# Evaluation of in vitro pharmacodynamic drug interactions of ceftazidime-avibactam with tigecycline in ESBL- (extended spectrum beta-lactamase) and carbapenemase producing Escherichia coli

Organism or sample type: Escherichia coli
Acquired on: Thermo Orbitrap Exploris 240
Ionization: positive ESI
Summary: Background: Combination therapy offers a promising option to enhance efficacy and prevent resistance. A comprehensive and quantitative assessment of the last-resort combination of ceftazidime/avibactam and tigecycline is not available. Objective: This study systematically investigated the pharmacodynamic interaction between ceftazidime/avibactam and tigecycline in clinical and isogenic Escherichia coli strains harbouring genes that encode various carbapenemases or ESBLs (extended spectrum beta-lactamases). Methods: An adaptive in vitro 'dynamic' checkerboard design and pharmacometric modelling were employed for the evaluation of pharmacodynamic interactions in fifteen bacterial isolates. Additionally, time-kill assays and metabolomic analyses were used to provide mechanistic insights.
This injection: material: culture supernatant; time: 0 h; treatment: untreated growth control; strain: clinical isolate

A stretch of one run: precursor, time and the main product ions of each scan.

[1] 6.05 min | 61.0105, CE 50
strong (>30%): 61.011
medium (5-30%): 45.987
weak (<5%): 42.034

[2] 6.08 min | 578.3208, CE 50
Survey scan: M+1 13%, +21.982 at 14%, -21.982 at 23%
strong (>30%): 70.065 228.417
medium (5-30%): 120.081 121.559

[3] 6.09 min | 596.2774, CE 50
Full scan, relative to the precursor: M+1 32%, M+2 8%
strong (>30%): 70.065
medium (5-30%): 72.081 247.111
weak (<5%): 211.980

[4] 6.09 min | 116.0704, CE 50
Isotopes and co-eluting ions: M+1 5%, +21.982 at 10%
strong (>30%): 70.065
medium (5-30%): 116.070

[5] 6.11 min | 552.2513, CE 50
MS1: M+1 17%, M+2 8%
strong (>30%): 70.065
medium (5-30%): 131.109 174.021 222.065 247.110

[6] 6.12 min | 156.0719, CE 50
strong (>30%): 60.057 63.017 109.063
medium (5-30%): 77.027 91.040 107.065 110.071 138.049
weak (<5%): 78.067 156.073

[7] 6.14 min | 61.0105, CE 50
strong (>30%): 61.011
medium (5-30%): 45.987
weak (<5%): 42.034 50.000

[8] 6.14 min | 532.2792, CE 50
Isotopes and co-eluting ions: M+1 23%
strong (>30%): 70.065 228.422
medium (5-30%): 93.653 98.629

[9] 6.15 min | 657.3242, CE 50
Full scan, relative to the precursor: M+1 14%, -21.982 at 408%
strong (>30%): 70.065 308.158 372.157
medium (5-30%): 353.194 505.963

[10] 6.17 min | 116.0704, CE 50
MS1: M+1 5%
strong (>30%): 70.065
medium (5-30%): 116.070

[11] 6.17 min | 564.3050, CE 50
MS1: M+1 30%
strong (>30%): 64.931 70.065 72.081 116.071 173.129

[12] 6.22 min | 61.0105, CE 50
strong (>30%): 61.011
medium (5-30%): 44.026 44.032 45.987
weak (<5%): 54.393

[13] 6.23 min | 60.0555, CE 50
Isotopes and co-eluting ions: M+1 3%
strong (>30%): 60.056
medium (5-30%): 43.029

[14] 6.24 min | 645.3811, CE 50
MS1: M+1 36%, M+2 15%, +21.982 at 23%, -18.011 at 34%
strong (>30%): 70.065 228.427
medium (5-30%): 116.832 155.556 183.148 223.219 228.395 383.506

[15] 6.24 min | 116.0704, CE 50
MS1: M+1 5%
strong (>30%): 70.065
medium (5-30%): 116.071

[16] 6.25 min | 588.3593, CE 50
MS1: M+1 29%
strong (>30%): 70.065 72.081 86.096 215.140

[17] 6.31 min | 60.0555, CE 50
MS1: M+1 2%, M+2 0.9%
strong (>30%): 60.056
medium (5-30%): 43.029

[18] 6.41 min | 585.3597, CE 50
strong (>30%): 70.065 92.056 209.129 327.906

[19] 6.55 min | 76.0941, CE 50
strong (>30%): 59.068 76.094
medium (5-30%): 60.067
weak (<5%): 58.065

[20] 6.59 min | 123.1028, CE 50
strong (>30%): 76.094
medium (5-30%): 59.068
weak (<5%): 105.074 123.103

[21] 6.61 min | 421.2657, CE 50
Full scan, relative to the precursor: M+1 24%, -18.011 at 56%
strong (>30%): 228.417
medium (5-30%): 53.157 65.467 67.470 70.065 228.396 246.791

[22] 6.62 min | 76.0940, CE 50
strong (>30%): 59.068 76.094
medium (5-30%): 60.067
weak (<5%): 42.033 58.065

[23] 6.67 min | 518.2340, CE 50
strong (>30%): 70.065 72.081 118.086 160.835 163.122 293.989 488.763

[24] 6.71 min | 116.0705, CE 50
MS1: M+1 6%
strong (>30%): 70.065
medium (5-30%): 116.071

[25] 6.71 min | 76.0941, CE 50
strong (>30%): 59.068 76.094
medium (5-30%): 60.067

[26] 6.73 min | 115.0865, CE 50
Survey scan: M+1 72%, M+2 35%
strong (>30%): 70.065
weak (<5%): 115.087

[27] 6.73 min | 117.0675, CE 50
strong (>30%): 71.068
medium (5-30%): 70.065 72.081

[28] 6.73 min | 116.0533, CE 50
strong (>30%): 70.065

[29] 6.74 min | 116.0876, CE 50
strong (>30%): 70.065

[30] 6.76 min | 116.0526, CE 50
strong (>30%): 70.065

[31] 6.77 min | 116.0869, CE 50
strong (>30%): 70.065

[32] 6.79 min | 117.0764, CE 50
strong (>30%): 71.068
medium (5-30%): 70.065 117.074

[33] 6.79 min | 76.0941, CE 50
strong (>30%): 59.068 76.094
medium (5-30%): 58.065 60.067
weak (<5%): 46.056 47.126 67.081

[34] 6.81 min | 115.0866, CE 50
strong (>30%): 70.065

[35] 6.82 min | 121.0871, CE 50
strong (>30%): 74.078
medium (5-30%): 121.087

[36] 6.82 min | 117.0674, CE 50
strong (>30%): 71.068
medium (5-30%): 70.065

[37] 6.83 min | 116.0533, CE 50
strong (>30%): 70.065

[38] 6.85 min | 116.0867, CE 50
strong (>30%): 70.065

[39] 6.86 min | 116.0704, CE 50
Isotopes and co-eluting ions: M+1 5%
strong (>30%): 70.065
medium (5-30%): 116.071

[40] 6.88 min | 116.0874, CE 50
strong (>30%): 70.065

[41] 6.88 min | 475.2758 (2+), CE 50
strong (>30%): 228.412
medium (5-30%): 168.849

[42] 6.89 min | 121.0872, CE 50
strong (>30%): 74.078
medium (5-30%): 121.087

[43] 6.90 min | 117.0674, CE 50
strong (>30%): 71.068
medium (5-30%): 70.065

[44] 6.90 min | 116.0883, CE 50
strong (>30%): 70.065

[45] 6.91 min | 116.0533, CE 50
strong (>30%): 70.065

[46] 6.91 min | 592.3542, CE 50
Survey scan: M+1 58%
strong (>30%): 228.400 228.432
medium (5-30%): 70.065 86.097 91.313 93.655 145.741 369.362

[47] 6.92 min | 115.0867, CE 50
strong (>30%): 70.065

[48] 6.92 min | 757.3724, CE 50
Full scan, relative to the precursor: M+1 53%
strong (>30%): 228.405 228.437
medium (5-30%): 422.925

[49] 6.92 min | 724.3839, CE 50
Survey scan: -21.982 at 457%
strong (>30%): 294.144 361.000 365.182 594.025

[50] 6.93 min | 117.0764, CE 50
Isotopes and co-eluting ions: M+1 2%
strong (>30%): 71.068
medium (5-30%): 70.065 117.074

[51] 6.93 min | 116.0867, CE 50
strong (>30%): 70.065

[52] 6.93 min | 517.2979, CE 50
strong (>30%): 70.065 158.094 251.067 275.280

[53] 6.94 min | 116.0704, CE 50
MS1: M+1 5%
strong (>30%): 70.065
medium (5-30%): 116.070

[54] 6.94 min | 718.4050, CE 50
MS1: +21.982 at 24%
strong (>30%): 86.096 183.149 358.199
medium (5-30%): 184.151 212.146

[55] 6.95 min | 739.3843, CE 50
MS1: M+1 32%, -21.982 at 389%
strong (>30%): 170.043 380.179 382.194
medium (5-30%): 152.032 193.097 303.122 381.180 396.787 598.880 612.095

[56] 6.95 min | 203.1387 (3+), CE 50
strong (>30%): 86.096 228.408
medium (5-30%): 69.070 84.081 112.076 132.102 167.392 228.439 409.122 409.888

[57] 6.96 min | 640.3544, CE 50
strong (>30%): 70.065 216.133 536.167 582.325

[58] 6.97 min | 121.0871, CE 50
strong (>30%): 74.078
medium (5-30%): 121.087
weak (<5%): 104.057

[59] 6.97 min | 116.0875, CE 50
strong (>30%): 70.065

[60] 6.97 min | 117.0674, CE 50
strong (>30%): 71.068
medium (5-30%): 70.065
